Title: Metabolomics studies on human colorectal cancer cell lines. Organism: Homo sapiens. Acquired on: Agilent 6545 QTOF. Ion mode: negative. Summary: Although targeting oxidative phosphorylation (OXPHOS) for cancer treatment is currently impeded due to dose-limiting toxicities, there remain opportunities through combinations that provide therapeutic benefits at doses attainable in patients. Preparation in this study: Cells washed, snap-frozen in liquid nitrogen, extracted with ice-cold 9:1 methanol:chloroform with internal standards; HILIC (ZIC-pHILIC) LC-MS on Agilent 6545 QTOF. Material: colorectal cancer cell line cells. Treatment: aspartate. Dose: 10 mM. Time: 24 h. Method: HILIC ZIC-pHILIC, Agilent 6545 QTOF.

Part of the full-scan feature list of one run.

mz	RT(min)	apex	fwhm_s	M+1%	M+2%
342.025	2.09	3.2e4	2	19	-
418.076	2.10	3.0e5	7	-	-
435.084	2.10	3.0e5	7	24	4
234.004	2.10	2.5e5	9	14	-
252.015	2.10	1.6e5	16	21	4
234.023	2.10	1.4e5	9	11	-
416.090	2.10	1.1e5	6	-	-
190.014	2.10	9.2e4	11	16	-
373.082	2.10	8.9e4	6	25	-
326.030	2.10	8.7e4	7	16	-
434.100	2.10	8.6e4	6	-	-
329.092	2.10	8.3e4	7	24	4
616.065	2.10	8.0e4	6	-	-
799.133	2.10	7.7e4	5	49	13
433.067	2.10	5.9e4	7	-	-
146.024	2.10	5.9e4	10	15	-
389.078	2.10	5.8e4	5	24	-
817.145	2.10	5.0e4	7	51	13
634.076	2.10	4.9e4	7	49	13
190.031	2.10	4.9e4	10	-	-
329.114	2.10	4.6e4	7	-	-
326.050	2.10	4.5e4	8	20	-
708.094	2.10	4.4e4	5	45	-
391.093	2.10	4.1e4	5	22	-
717.103	2.10	3.2e4	5	67	-
517.068	2.10	3.2e4	5	-	-
146.039	2.10	2.9e4	8	-	-
138.020	2.10	2.7e4	7	-	-
608.104	2.10	2.6e4	5	54	-
233.020	2.10	2.4e4	9	-	-
1016.133	2.10	2.4e4	5	84	35
652.087	2.10	2.3e4	7	-	-
372.099	2.10	2.3e4	5	-	-
507.562	2.10	2.3e4	5	-	-
347.103	2.10	2.3e4	7	-	-
726.106	2.10	2.2e4	5	-	-
599.153	2.10	2.2e4	5	-	-
508.562	2.10	2.2e4	6	-	-
298.036	2.10	2.1e4	5	-	-
164.035	2.10	2.1e4	14	-	-
451.078	2.10	2.0e4	11	33	-
344.042	2.10	2.0e4	10	-	-
599.099	2.10	1.9e4	5	42	-
617.165	2.10	1.9e4	5	-	-
426.084	2.10	1.8e4	6	-	-
716.605	2.10	1.8e4	4	-	-
835.157	2.10	1.8e4	6	45	-
390.107	2.10	1.7e4	5	-	-
189.030	2.10	1.7e4	7	-	-
547.080	2.10	1.6e4	5	-	-
251.032	2.10	1.5e4	11	-	-
538.092	2.10	1.5e4	8	-	-
653.081	2.10	1.4e4	8	34	-
138.033	2.10	1.4e4	6	-	-
325.046	2.10	1.3e4	7	-	-
238.052	2.10	1.3e4	7	-	-
233.039	2.10	1.2e4	10	-	-
435.104	2.11	1.8e5	8	22	-
252.034	2.11	8.2e4	15	-	-
433.091	2.11	3.1e4	8	-	-
252.998	2.13	3.6e4	16	-	-
268.009	2.13	1.3e4	17	22	-
560.875	2.25	1.9e4	71	-	-
435.104	2.76	2.0e4	9	-	-
131.013	2.98	1.4e4	50	-	-
435.105	3.04	1.8e4	9	-	-
120.041	3.06	1.4e4	66	-	-
474.286	3.18	2.2e4	21	-	-
778.512	3.20	2.6e4	11	50	-
465.304	3.21	4.8e4	21	-	-
489.276	3.21	2.1e4	17	32	10
473.280	3.22	7.3e4	18	-	-
473.304	3.22	3.6e4	18	-	-
865.504	3.22	3.5e4	18	59	-
913.575	3.24	1.4e4	24	-	-
883.532	3.25	9.1e4	22	51	-
909.547	3.25	6.2e4	21	53	-
857.517	3.25	3.3e4	24	-	-
907.532	3.25	1.9e4	21	60	-
655.419	3.25	1.8e4	18	45	14
466.307	3.25	1.6e4	22	-	-
815.560	3.25	1.5e4	41	-	-
890.583	3.25	1.4e4	24	-	-
861.548	3.26	1.5e5	22	49	-
835.533	3.26	1.4e5	26	63	23
863.563	3.26	1.2e5	27	-	-
859.532	3.26	4.4e4	23	55	-
911.561	3.26	3.6e4	24	48	-
867.543	3.26	3.0e4	27	-	-
810.527	3.26	2.9e4	36	46	-
893.564	3.26	1.4e4	25	-	-
855.502	3.26	1.3e4	22	54	-
885.548	3.27	1.3e5	22	51	-
887.561	3.27	6.6e4	24	46	-
881.518	3.27	3.6e4	21	54	-
915.594	3.27	1.8e4	21	54	31
897.585	3.27	1.7e4	26	47	37
699.496	3.27	1.4e4	33	-	-
834.528	3.29	7.8e4	31	-	-
833.518	3.29	6.4e4	24	-	-
895.574	3.29	2.5e4	26	-	-
865.557	3.29	2.4e4	24	-	-
787.531	3.29	2.3e4	37	-	-
802.566	3.29	2.0e4	41	-	-
871.577	3.29	2.0e4	30	-	-
473.399	3.29	1.3e4	27	-	-
864.566	3.30	5.7e4	28	-	-
747.516	3.30	4.4e4	28	-	-
869.561	3.30	3.2e4	28	-	-
812.542	3.30	2.8e4	38	50	-
807.499	3.30	2.5e4	26	67	-
761.531	3.30	2.2e4	50	-	-
858.522	3.30	1.7e4	22	-	-
788.544	3.31	2.9e5	39	46	23
866.551	3.31	3.3e4	34	-	-
814.557	3.31	3.0e4	41	-	-
775.545	3.31	2.8e4	33	-	-
537.508	3.32	4.7e4	30	-	-
786.527	3.32	4.6e4	34	-	-
776.554	3.32	3.1e4	34	50	68
646.612	3.32	2.4e4	28	47	-
765.523	3.32	2.3e4	10	-	-
772.531	3.32	2.1e4	30	-	-
773.532	3.32	1.8e4	28	-	-
807.540	3.32	1.6e4	30	-	-
896.588	3.32	1.6e4	28	-	-
563.549	3.32	1.6e4	31	-	-
838.551	3.32	1.5e4	38	-	-
529.462	3.32	1.3e4	22	-	-
748.526	3.33	6.3e4	30	47	-
816.571	3.33	5.1e4	42	51	-
819.552	3.33	4.4e4	36	-	-
868.566	3.33	3.7e4	31	-	-
767.541	3.33	3.7e4	33	-	-
538.518	3.33	3.0e4	28	-	-
842.571	3.33	2.9e4	40	59	-
874.614	3.33	2.3e4	35	-	-
620.597	3.33	1.8e4	26	46	-
751.544	3.33	1.6e4	38	-	-
892.575	3.33	1.5e4	25	-	-
832.580	3.33	1.4e4	39	-	-
534.488	3.33	1.3e4	30	-	-
325.203	3.33	1.2e4	46	-	-
774.540	3.34	5.3e4	32	-	-
746.512	3.34	4.7e4	29	-	-
760.513	3.34	4.1e4	38	-	-
804.573	3.34	1.6e4	37	-	-
535.517	3.34	1.3e4	26	-	-
536.504	3.35	1.3e5	29	-	-
744.553	3.35	4.8e4	43	-	-
722.510	3.35	3.3e4	32	46	-
700.526	3.35	2.9e4	41	-	-
762.520	3.35	2.4e4	32	-	-
806.574	3.35	2.4e4	41	-	-
720.495	3.35	2.0e4	30	52	-
846.585	3.36	1.0e5	37	52	-
821.572	3.36	8.9e4	41	-	-
766.540	3.36	8.1e4	34	-	-
536.526	3.36	7.2e4	6	-	-
742.538	3.36	5.1e4	39	48	-
750.540	3.36	3.6e4	37	-	-
844.588	3.36	3.5e4	38	48	-
870.581	3.36	2.7e4	30	-	-
894.581	3.36	2.0e4	26	-	-
716.552	3.36	1.9e4	42	-	-
714.502	3.36	1.8e4	32	46	-
325.183	3.38	2.4e4	64	-	-
840.547	3.38	1.7e4	38	64	-
872.607	3.38	1.5e4	36	63	-
726.540	3.38	1.4e4	38	-	-
599.500	3.38	1.3e4	53	-	-
848.600	3.39	6.6e4	47	51	18
716.518	3.39	2.5e4	41	-	-
648.627	3.39	2.4e4	30	45	21
745.554	3.39	2.1e4	43	-	-
339.199	3.39	1.6e4	57	-	-
562.502	3.39	1.5e4	36	42	-
701.530	3.39	1.5e4	43	-	-
875.610	3.39	1.4e4	34	70	38
820.570	3.40	1.8e5	41	-	-
818.556	3.40	7.7e4	36	-	-
822.576	3.40	3.0e4	41	-	-
768.550	3.40	1.9e4	37	-	-
728.554	3.40	1.6e4	40	53	43
826.674	3.40	1.2e4	34	-	-
792.542	3.41	8.1e4	40	48	-
740.525	3.41	1.3e4	35	-	-
794.554	3.42	4.3e4	45	41	15
283.282	3.42	2.4e4	35	-	-
283.263	3.43	4.9e4	35	21	-
698.554	3.43	2.0e4	35	56	-
714.544	3.44	2.5e4	41	49	-
303.232	3.44	1.5e4	30	-	-
255.251	3.46	2.1e4	32	18	-
281.267	3.47	2.1e4	37	-	-
327.252	3.47	1.3e4	30	-	-
281.247	3.48	4.3e4	37	-	-
255.232	3.49	4.0e4	30	19	-
764.556	3.50	7.5e4	52	47	-
327.231	3.50	2.2e4	29	33	-
323.170	3.52	1.3e4	29	21	-
311.169	3.53	2.8e4	49	-	-
323.148	3.53	2.6e4	27	-	-
267.159	3.55	1.4e4	45	19	-
763.560	3.56	1.3e5	57	-	-
279.159	3.57	1.4e4	21	-	-
294.198	3.58	1.6e4	22	-	-
309.170	3.60	5.2e4	21	20	-
295.154	3.60	1.7e4	18	20	-
236.104	3.60	1.3e4	16	-	-
309.191	3.61	2.6e4	22	21	-
293.175	3.62	1.8e5	18	18	-
293.196	3.62	9.3e4	19	-	-
221.154	3.66	1.9e4	22	18	-
230.986	3.67	1.6e4	151	-	-
209.094	3.86	1.4e4	15	-	-
61.999	3.92	1.7e4	70	-	-
61.989	3.95	3.0e4	74	-	-
242.194	4.13	8.9e4	19	16	-
242.175	4.14	1.8e5	20	17	-
258.170	4.15	1.3e4	24	-	-
981.995	4.33	9.1e5	701	-	-
239.139	4.35	1.4e4	74	-	-
228.160	4.36	5.8e4	12	16	-
228.178	4.36	3.0e4	11	19	-
235.170	4.37	4.1e4	11	20	-
235.189	4.37	2.1e4	11	19	-
297.170	4.38	3.4e5	11	18	3
297.189	4.38	1.8e5	11	18	-
341.159	4.38	1.1e5	11	19	-
341.181	4.38	5.4e4	10	19	5
241.144	4.51	1.2e5	4	14	-
214.144	4.51	8.3e4	5	14	-
241.162	4.51	6.2e4	4	-	-
214.162	4.51	4.1e4	5	15	-
303.144	4.51	3.3e4	5	17	-
303.164	4.51	1.6e4	5	18	-
197.154	4.51	1.3e4	4	-	-
237.124	4.53	1.0e5	12	15	-
237.142	4.53	5.3e4	5	14	-
289.128	4.53	1.7e4	4	18	-
243.159	4.54	2.7e4	3	-	-
211.097	4.54	1.6e4	7	-	-
344.207	4.54	1.6e4	3	-	-
120.914	4.73	2.1e4	107	-	-
120.901	4.76	4.4e4	103	-	-
118.918	4.77	6.6e4	106	-	-
118.904	4.80	1.3e5	107	-	-
116.907	4.80	1.3e5	108	-	-
116.921	4.80	6.6e4	105	-	-
119.050	5.15	9.2e4	801	-	-
119.036	5.19	1.9e5	782	-	-
252.034	5.84	1.4e4	72	-	-
252.014	5.99	2.7e4	73	-	-
435.106	6.09	1.3e4	5	-	-
435.084	6.28	2.4e4	99	-	-
435.104	6.44	1.3e4	19	-	-
417.095	6.52	2.8e4	70	-	-
996.011	6.67	4.3e4	70	-	-
311.168	6.99	1.6e4	67	-	-
416.089	7.01	1.4e4	103	-	-
325.183	7.05	1.5e4	70	25	-
494.969	7.08	1.2e4	648	-	-
248.974	7.10	1.2e7	676	3	-
249.993	7.10	1.9e5	365	-	-
352.076	7.10	1.7e4	74	-	-
471.942	7.11	1.4e4	45	-	-
562.873	7.13	2.9e4	19	-	-
337.904	7.14	1.4e5	15	4	45
337.926	7.14	7.0e4	15	5	42
1169.974	7.14	6.1e4	83	22	5
417.095	7.14	2.9e4	353	-	-
560.875	7.16	7.1e4	18	6	-
388.968	7.16	1.7e4	7	-	-
444.972	7.16	1.3e4	557	-	-
353.048	7.17	3.3e5	5	20	6
353.071	7.17	1.8e5	4	19	-
237.124	7.17	1.8e5	4	14	-
237.143	7.17	9.2e4	4	13	-
190.054	7.19	7.1e4	3	9	-
297.170	7.19	6.6e4	3	19	-
190.070	7.19	3.4e4	3	-	-
297.189	7.19	3.3e4	3	18	-
371.058	7.19	3.0e4	5	22	-
121.041	7.19	3.0e4	3	-	-
341.160	7.19	2.3e4	4	24	-
214.144	7.19	1.7e4	3	-	-
371.081	7.19	1.7e4	5	-	-
127.040	7.19	1.6e4	3	-	-
227.129	7.19	1.5e4	4	18	-
849.267	7.19	1.4e4	3	-	-
99.021	7.19	1.3e4	4	-	-
289.129	7.19	1.3e4	4	24	-
176.038	7.20	8.2e4	4	8	-
186.113	7.20	4.4e4	4	12	6
176.054	7.20	4.1e4	4	-	-
178.051	7.20	3.3e4	4	-	-
134.047	7.20	2.9e4	4	-	-
99.009	7.20	2.7e4	4	-	-
186.130	7.20	2.5e4	4	13	-
173.045	7.20	2.4e4	4	-	-
495.208	7.20	1.9e4	4	28	-
303.144	7.20	1.8e4	4	-	-
178.066	7.20	1.6e4	3	-	-
134.061	7.20	1.5e4	4	-	-
191.082	7.73	1.9e4	24	-	-
168.066	7.91	1.6e4	19	-	-
435.105	8.10	1.4e4	11	-	-
435.083	8.31	2.9e4	214	27	8
252.014	8.34	2.1e4	214	-	-
435.104	8.47	1.5e4	18	-	-
187.061	8.73	2.4e4	28	-	-
435.105	8.75	1.5e4	30	-	-
187.077	8.75	1.3e4	28	-	-
134.061	9.09	2.4e4	24	-	-
134.047	9.19	4.6e4	24	-	-
103.999	9.36	1.3e4	43	-	-
146.082	9.37	2.7e4	28	12	-
322.098	9.37	2.7e4	28	-	-
400.055	9.37	1.5e4	33	-	-
445.199	9.38	2.2e4	20	22	-
218.103	9.40	9.3e5	22	8	-
437.216	9.41	1.3e5	20	20	4
61.998	9.41	3.8e4	48	-	-
88.040	9.41	2.3e4	24	-	-
322.077	9.42	5.2e4	31	-	-
126.904	9.42	3.8e4	548	-	-
321.081	9.42	1.3e4	30	-	-
218.120	9.43	3.5e5	28	10	2
281.098	9.43	6.5e4	31	12	-
61.989	9.44	7.1e4	49	-	-
281.117	9.44	3.2e4	30	-	-
146.096	9.45	1.3e4	30	-	-
128.021	9.49	2.4e4	214	-	-
86.000	9.51	2.1e4	535	-	-
435.105	9.58	1.2e4	22	-	-
560.900	9.70	1.2e4	7	-	-
82.954	9.74	3.5e4	22	-	-
164.002	9.77	2.0e4	27	-	-
82.966	9.77	1.8e4	21	-	-
435.104	9.88	1.3e4	6	-	-
166.018	10.05	1.8e4	24	-	-
435.104	10.11	1.3e4	11	-	-
181.050	10.15	2.9e4	23	-	-
181.066	10.15	1.6e4	23	-	-
160.077	10.82	2.6e4	23	10	-
160.061	10.86	5.1e4	24	9	-
89.024	10.97	6.8e4	24	-	-
164.087	11.01	1.8e5	21	-	-
147.045	11.02	1.6e4	23	-	-
187.042	11.03	4.9e4	15	-	-
187.058	11.03	2.5e4	15	-	-
135.031	11.03	1.9e4	20	-	-
186.045	11.03	1.5e4	10	-	-
164.071	11.04	3.4e5	22	11	-
89.036	11.04	3.5e4	24	-	-
165.090	11.04	1.9e4	22	-	-
351.154	11.06	1.4e4	20	-	-
351.132	11.07	2.6e4	24	-	-
982.999	11.47	1.7e5	741	-	-
983.999	11.55	3.2e4	816	-	-
136.107	11.83	3.6e4	22	-	-
131.090	11.83	2.2e4	21	-	-
130.100	11.85	1.5e5	21	8	1
130.087	11.86	3.1e5	21	-	-
136.121	11.86	1.7e4	22	-	-
111.020	11.88	3.3e4	23	-	-
111.032	11.88	1.6e4	22	-	-
155.009	11.89	3.4e4	24	10	-
155.024	11.90	1.7e4	22	-	-
128.035	11.91	1.1e6	18	4	-
128.049	11.91	4.0e5	22	6	1
279.059	11.93	1.9e4	16	20	8
560.900	12.04	1.3e4	3	-	-
302.000	12.09	2.2e4	26	-	-
128.021	12.09	1.4e4	17	-	-
126.919	12.22	1.9e4	400	-	-
187.072	12.39	1.8e4	18	-	-
128.021	12.40	1.3e4	202	-	-
130.087	12.49	3.0e5	21	7	-
130.101	12.49	1.5e5	20	-	-
98.025	12.56	2.3e4	18	-	-
146.046	12.57	4.3e5	22	6	-
146.059	12.57	2.2e5	21	6	-
74.035	12.57	1.5e4	18	-	-
74.025	12.60	3.0e4	20	-	-
116.035	12.61	3.7e4	20	-	-
116.048	12.61	1.8e4	21	8	-
84.045	12.61	1.4e4	21	-	-
417.095	12.81	2.2e4	227	-	-
319.076	12.87	1.4e4	16	17	12
148.043	12.88	1.2e5	20	7	5
322.008	12.91	1.8e4	22	20	18
148.058	12.93	6.2e4	20	8	-
157.065	12.97	2.0e4	34	9	-
113.060	12.99	1.2e4	33	-	-
127.076	13.00	3.6e4	18	11	-
127.090	13.04	1.7e4	18	-	-
171.066	13.05	2.2e5	18	10	-
171.081	13.05	1.1e5	18	9	-
